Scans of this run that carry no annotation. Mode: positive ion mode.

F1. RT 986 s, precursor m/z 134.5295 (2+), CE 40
90.001, 604
91.001, 316
99.006, 999
99.508, 67
100.006, 583
101.508, 281
102.509, 160
108.011, 164
109.011, 77
110.514, 112
111.514, 72
114.016, 52
119.957, 191
120.965, 95
121.957, 128
122.965, 46
137.967, 162
139.967, 77

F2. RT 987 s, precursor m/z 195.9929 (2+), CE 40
51.940, 279
57.150, 219
67.935, 238
68.943, 527
102.948, 382
103.956, 359
125.965, 398
126.972, 271
138.990, 213
149.961, 387
153.959, 272
155.974, 999
172.977, 302
178.990, 418
342.758, 239

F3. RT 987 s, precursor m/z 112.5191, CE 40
83.060, 277
89.002, 680
98.007, 999
99.006, 242

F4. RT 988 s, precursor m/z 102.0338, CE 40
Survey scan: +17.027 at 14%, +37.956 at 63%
59.061, 294
60.045, 999
61.040, 80
61.048, 51

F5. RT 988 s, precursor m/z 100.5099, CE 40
59.061, 247
60.045, 999

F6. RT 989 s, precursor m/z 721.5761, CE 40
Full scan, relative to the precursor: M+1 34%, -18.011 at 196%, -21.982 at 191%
86.096, 735
102.081, 136
124.999, 270
184.073, 620
205.965, 159
245.047, 144
303.758, 154
397.273, 786
492.449, 151
621.108, 161
721.576, 999

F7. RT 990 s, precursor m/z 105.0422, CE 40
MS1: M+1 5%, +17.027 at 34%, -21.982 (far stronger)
59.919, 43
60.081, 73
64.016, 999
105.045, 612

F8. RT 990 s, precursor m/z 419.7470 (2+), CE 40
71.073, 120
86.096, 999
92.083, 184
98.985, 78
116.985, 70
125.000, 332
131.000, 103
140.984, 213
155.001, 80
157.017, 69
163.015, 238
167.000, 129
183.031, 70
184.073, 443
189.006, 137
424.703, 70
478.326, 708
479.334, 255

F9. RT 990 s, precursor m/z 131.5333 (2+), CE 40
78.999, 25
88.004, 583
89.002, 142
97.010, 999
97.511, 54
98.007, 257
99.512, 235
100.510, 63
106.015, 154
107.012, 36
108.517, 125
109.515, 33
115.964, 201
116.972, 87
117.959, 45
133.974, 148
135.970, 34
138.980, 47

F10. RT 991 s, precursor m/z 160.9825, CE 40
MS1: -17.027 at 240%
95.109, 245
120.056, 999

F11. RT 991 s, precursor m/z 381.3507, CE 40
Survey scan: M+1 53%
66.071, 423
69.070, 421
81.070, 999
93.070, 738
95.085, 599
107.086, 429
108.059, 454
109.101, 428
121.102, 443
143.963, 462
159.117, 448
161.133, 474
189.006, 671
304.243, 440
312.179, 438
332.991, 449
358.420, 454
381.351, 702

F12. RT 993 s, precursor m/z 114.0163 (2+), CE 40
54.034, 158
60.045, 109
71.029, 157
73.076, 216
74.060, 208
80.034, 171
83.060, 999
90.001, 822
91.001, 400
99.006, 962
100.006, 411
101.508, 124
111.514, 103
119.957, 172
121.966, 172
137.967, 129
193.291, 107
198.611, 113

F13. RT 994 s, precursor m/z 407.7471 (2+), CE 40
57.070, 148
84.680, 101
86.097, 999
98.204, 92
125.000, 194
135.373, 117
140.327, 88
157.953, 97
161.714, 105
169.309, 106
174.990, 143
184.073, 989
189.005, 123
189.686, 107
264.268, 226
292.227, 98
309.400, 100
478.329, 243

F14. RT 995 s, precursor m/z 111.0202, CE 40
51.001, 61
88.004, 614
89.002, 117
97.009, 999
98.007, 106
106.015, 68

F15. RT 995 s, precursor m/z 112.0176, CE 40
88.004, 260
89.002, 550
97.009, 999
98.007, 539

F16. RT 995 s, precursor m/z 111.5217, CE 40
88.004, 438
89.002, 107
97.010, 999
98.007, 384

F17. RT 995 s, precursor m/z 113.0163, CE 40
83.060, 140
89.002, 779
90.001, 134
98.008, 999
98.013, 128
99.006, 153

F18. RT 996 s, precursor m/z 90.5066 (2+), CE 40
81.201, 846
87.870, 807
134.869, 999
140.857, 755

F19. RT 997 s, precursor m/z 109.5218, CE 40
65.992, 24
68.050, 33
69.045, 115
71.940, 101
72.937, 32
74.998, 294
77.999, 54
82.066, 14
84.003, 137
86.006, 69
87.004, 999
96.009, 268
98.014, 148

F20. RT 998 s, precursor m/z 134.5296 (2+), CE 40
61.928, 54
90.001, 580
91.001, 291
99.006, 999
99.508, 54
100.006, 579
101.509, 250
102.509, 207
108.011, 114
109.011, 59
110.514, 119
111.514, 101
113.017, 63
119.957, 193
120.965, 73
121.957, 119
137.967, 151
139.967, 70

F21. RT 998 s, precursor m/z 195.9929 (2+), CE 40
51.940, 277
68.943, 237
72.216, 144
95.049, 226
100.857, 127
102.948, 280
125.964, 581
131.951, 168
140.951, 193
143.975, 155
144.983, 179
149.961, 280
155.974, 999
171.630, 138
178.990, 245
218.862, 148
262.665, 144
308.593, 164

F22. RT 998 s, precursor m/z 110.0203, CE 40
69.045, 115
74.998, 174
87.004, 524
88.004, 556
96.009, 147
97.010, 999

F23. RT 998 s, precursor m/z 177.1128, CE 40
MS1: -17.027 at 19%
76.942, 264
91.054, 281
107.061, 441
113.962, 270
115.078, 257
148.087, 270
177.114, 999

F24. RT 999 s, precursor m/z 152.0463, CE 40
57.935, 19
78.999, 51
88.004, 839
89.002, 209
97.010, 999
98.007, 265
100.014, 37
106.015, 100
107.012, 23
111.020, 157
112.018, 40
115.964, 255
116.972, 93
117.959, 59
118.967, 25
133.974, 165
135.970, 35
138.980, 53

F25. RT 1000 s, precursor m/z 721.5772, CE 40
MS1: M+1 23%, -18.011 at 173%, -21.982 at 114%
86.097, 272
125.000, 232
184.074, 659
248.095, 143
306.035, 155
311.091, 141
397.270, 920
635.369, 173
644.756, 161
721.573, 999

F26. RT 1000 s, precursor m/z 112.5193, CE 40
71.060, 78
89.002, 501
98.007, 999
99.006, 123
107.012, 103

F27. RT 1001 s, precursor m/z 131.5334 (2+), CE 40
78.999, 35
88.004, 624
89.002, 149
97.010, 999
97.511, 39
98.007, 251
99.512, 269
100.510, 58
106.015, 143
107.012, 35
108.517, 130
109.515, 27
115.964, 219
116.972, 84
117.960, 49
133.975, 153
135.970, 27
138.980, 47

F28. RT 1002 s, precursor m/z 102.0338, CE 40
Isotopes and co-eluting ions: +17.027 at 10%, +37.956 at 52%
59.061, 180
60.045, 999
61.040, 55
61.048, 48

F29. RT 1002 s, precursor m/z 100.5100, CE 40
59.061, 193
60.045, 999

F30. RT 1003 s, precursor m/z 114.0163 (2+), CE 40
65.344, 187
71.029, 212
74.060, 995
83.061, 386
87.775, 169
90.001, 797
91.000, 350
99.006, 999
100.006, 908
101.509, 253
102.101, 189
119.957, 327
137.968, 336

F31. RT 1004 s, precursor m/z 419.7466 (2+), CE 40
71.073, 270
86.096, 999
98.983, 66
125.000, 240
131.000, 88
140.984, 137
155.000, 106
163.015, 140
169.015, 70
184.073, 395
185.010, 73
186.990, 67
189.005, 71
334.170, 68
478.328, 576
479.334, 86
579.425, 72
762.088, 73

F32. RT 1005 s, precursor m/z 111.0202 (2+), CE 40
57.622, 76
66.366, 83
87.004, 111
88.004, 999
88.503, 181
89.002, 103
92.083, 291
97.009, 982
98.007, 203
99.512, 128
115.964, 171
119.153, 86
133.974, 198

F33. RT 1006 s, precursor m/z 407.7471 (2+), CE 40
57.070, 74
71.073, 150
74.712, 78
86.096, 999
98.984, 79
114.740, 79
125.000, 317
131.000, 85
158.238, 87
163.015, 101
174.990, 121
184.073, 579
189.006, 102
200.114, 74
337.168, 107
369.112, 74
478.328, 519
642.276, 80

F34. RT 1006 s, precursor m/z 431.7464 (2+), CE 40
67.054, 101
71.073, 282
81.070, 91
86.097, 999
89.951, 79
91.055, 91
119.086, 125
124.999, 421
131.000, 89
140.984, 245
163.016, 279
167.000, 126
174.990, 95
184.073, 533
189.005, 114
358.169, 116
478.327, 295
502.327, 350

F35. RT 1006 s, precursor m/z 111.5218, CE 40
88.004, 734
89.002, 480
97.009, 999
98.007, 820
106.014, 179

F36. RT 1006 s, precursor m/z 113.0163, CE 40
73.103, 162
87.913, 147
89.002, 279
98.007, 999

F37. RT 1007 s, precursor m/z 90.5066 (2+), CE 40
53.693, 940
62.478, 899
64.251, 999
66.416, 897

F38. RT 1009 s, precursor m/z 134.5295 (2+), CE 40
90.001, 639
91.001, 367
99.006, 999
99.508, 100
100.006, 622
101.509, 433
102.509, 210
108.011, 96
109.011, 105
110.514, 191
111.514, 132
113.016, 92
114.016, 79
119.957, 227
120.965, 104
121.957, 120
137.967, 208
139.967, 66

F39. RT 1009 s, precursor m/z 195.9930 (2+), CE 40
51.940, 261
71.940, 202
83.930, 184
84.937, 184
85.945, 246
102.948, 216
113.963, 188
125.964, 418
131.951, 193
131.974, 238
140.952, 271
143.975, 241
149.962, 274
155.974, 999
166.992, 181
178.991, 262
309.306, 186
382.650, 237

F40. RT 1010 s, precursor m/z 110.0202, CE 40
74.998, 172
84.003, 200
87.004, 999
88.004, 265
96.009, 160
97.010, 645
106.015, 156

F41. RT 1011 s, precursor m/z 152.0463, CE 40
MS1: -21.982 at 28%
57.935, 28
78.999, 66
88.004, 944
89.002, 231
97.009, 999
98.007, 281
100.014, 47
106.015, 94
107.012, 23
111.020, 266
112.018, 71
115.964, 280
116.972, 103
117.959, 71
118.967, 26
133.974, 174
135.970, 43
138.980, 62

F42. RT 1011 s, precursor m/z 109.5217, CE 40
65.992, 31
69.045, 75
71.940, 35
74.998, 223
77.999, 36
79.093, 15
84.003, 161
86.007, 34
87.004, 999
88.860, 17
90.948, 29
96.009, 275
98.014, 168
99.014, 19

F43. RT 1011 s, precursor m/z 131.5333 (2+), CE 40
88.004, 619
89.002, 144
97.010, 999
97.512, 41
98.007, 256
99.512, 308
100.510, 87
106.015, 144
107.012, 47
108.517, 190
109.515, 53
111.020, 55
115.964, 211
116.972, 73
117.959, 50
133.975, 155
135.970, 35
138.980, 52

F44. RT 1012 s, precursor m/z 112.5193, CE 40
88.881, 151
89.002, 695
97.880, 149
98.007, 999
99.006, 186

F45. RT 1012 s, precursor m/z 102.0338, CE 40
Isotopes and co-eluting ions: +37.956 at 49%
59.061, 113
60.045, 999
61.040, 50
61.048, 47

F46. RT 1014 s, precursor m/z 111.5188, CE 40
78.100, 102
88.004, 271
89.002, 214
97.010, 999
97.999, 116
98.007, 263

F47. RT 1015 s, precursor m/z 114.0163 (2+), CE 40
53.607, 102
58.395, 117
62.595, 115
71.029, 694
74.060, 999
80.035, 147
82.537, 194
90.000, 212
91.001, 234
99.006, 433
100.006, 440
101.802, 104
102.509, 124
194.383, 130

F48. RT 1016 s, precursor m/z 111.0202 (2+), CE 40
50.404, 112
51.102, 109
62.208, 113
81.461, 115
88.004, 612
88.331, 125
97.010, 999
105.784, 131
113.518, 118
115.964, 259
123.335, 142
133.974, 162
147.232, 110
151.067, 131

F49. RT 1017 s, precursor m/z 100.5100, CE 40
59.061, 99
60.045, 999

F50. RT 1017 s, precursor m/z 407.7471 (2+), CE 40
57.070, 97
71.073, 141
80.494, 62
86.097, 999
95.086, 64
105.177, 66
125.000, 361
131.000, 75
140.985, 81
155.000, 83
163.015, 97
174.990, 128
184.073, 420
189.005, 292
367.544, 72
378.712, 65
478.328, 583
479.329, 124

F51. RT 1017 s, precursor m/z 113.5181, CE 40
59.046, 280
90.001, 475
95.061, 293
99.006, 999

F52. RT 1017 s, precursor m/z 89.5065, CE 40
60.537, 999
61.453, 867
64.473, 843
70.728, 955
77.733, 892
80.897, 953

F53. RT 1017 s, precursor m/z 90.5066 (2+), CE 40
60.241, 943
66.448, 922
68.770, 843
95.834, 999
115.561, 958

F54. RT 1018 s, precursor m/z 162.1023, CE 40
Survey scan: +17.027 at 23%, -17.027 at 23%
72.082, 76
120.055, 151
121.051, 117
122.071, 172
124.986, 100
132.990, 143
145.076, 109
162.102, 999

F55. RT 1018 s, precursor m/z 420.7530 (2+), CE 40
71.073, 157
74.746, 114
86.097, 999
93.832, 106
125.000, 216
140.985, 175
163.016, 141
174.990, 110
184.073, 458
189.005, 180
218.285, 104
379.279, 108
478.330, 438
504.344, 198
505.346, 141
592.427, 111
623.672, 108
826.124, 117

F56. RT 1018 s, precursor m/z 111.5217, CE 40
88.004, 246
97.009, 999
98.007, 242
106.014, 176

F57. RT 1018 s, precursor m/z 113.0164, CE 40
60.020, 372
71.060, 463
89.002, 843
98.007, 999

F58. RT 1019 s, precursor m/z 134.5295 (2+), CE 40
90.001, 514
91.001, 288
94.040, 70
99.006, 999
100.006, 541
101.509, 372
102.508, 233
108.011, 128
109.011, 87
110.514, 205
111.514, 129
113.017, 109
114.017, 58
119.957, 177
120.965, 77
121.957, 95
137.968, 141
139.967, 72

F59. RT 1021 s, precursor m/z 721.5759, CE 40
63.940, 731
65.965, 765
75.059, 742
269.167, 916
293.257, 955
394.871, 922
400.693, 964
459.889, 778
568.990, 849
621.099, 926
673.441, 999

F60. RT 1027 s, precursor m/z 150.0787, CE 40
67.029, 999
68.026, 10
68.033, 73
108.068, 23

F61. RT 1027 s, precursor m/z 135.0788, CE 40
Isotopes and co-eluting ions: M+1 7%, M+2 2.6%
52.018, 41
53.026, 38
66.034, 11
67.042, 27
68.037, 83
69.021, 30
83.024, 27
84.032, 103
93.045, 999
94.053, 519
95.056, 12
95.060, 32
135.079, 208

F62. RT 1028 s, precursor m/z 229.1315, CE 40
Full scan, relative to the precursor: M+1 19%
65.026, 441
106.052, 177
115.009, 44
146.073, 53
147.080, 303
167.904, 45
187.097, 577
188.106, 999

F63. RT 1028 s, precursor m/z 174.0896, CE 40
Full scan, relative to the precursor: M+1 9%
52.018, 70
65.026, 199
92.037, 999
93.040, 22
106.053, 135
111.055, 14
132.056, 13
133.063, 274
147.079, 70
159.066, 12
174.090, 460

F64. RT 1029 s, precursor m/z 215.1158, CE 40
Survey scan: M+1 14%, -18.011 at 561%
92.037, 651
93.006, 314
133.064, 287
173.082, 999
174.090, 669

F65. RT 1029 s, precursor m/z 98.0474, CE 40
54.034, 17
56.037, 999
57.041, 13
57.045, 21
58.029, 14
70.053, 11
72.044, 46
81.045, 36
98.047, 100

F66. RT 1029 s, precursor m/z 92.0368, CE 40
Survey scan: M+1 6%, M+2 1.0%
52.019, 999
53.022, 13
65.026, 70
66.021, 37
66.034, 45
92.037, 44

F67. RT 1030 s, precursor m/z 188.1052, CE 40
65.026, 999
106.052, 201
146.072, 144
147.079, 572
188.105, 253

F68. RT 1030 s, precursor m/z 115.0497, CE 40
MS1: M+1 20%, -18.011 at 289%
69.467, 881
75.010, 904
80.728, 870
99.182, 999

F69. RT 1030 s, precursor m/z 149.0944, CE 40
67.029, 999
68.032, 16

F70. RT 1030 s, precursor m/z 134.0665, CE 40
52.018, 32
53.026, 12
66.034, 21
67.042, 14
68.037, 38
69.021, 41
83.024, 39
84.032, 128
92.037, 31
93.045, 999
94.052, 554
95.060, 13
107.060, 10
111.056, 11
132.056, 27

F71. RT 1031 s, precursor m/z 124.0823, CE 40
82.052, 999
83.050, 14
83.056, 94
83.061, 42

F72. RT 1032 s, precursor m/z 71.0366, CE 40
53.282, 71
55.018, 140
62.092, 88
71.037, 999

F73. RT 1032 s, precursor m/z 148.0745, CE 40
67.029, 999
105.045, 14

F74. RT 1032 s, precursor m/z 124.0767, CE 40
82.052, 999
83.050, 20
83.056, 101
83.060, 25

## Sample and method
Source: Canis lupus familiaris
MS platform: Thermo Q Exactive Orbitrap
Material: serum
Sample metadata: chromatography: Reversed phase; ACE Excel 2 C18-PFP (100 x 2.1mm, 2um)
Title: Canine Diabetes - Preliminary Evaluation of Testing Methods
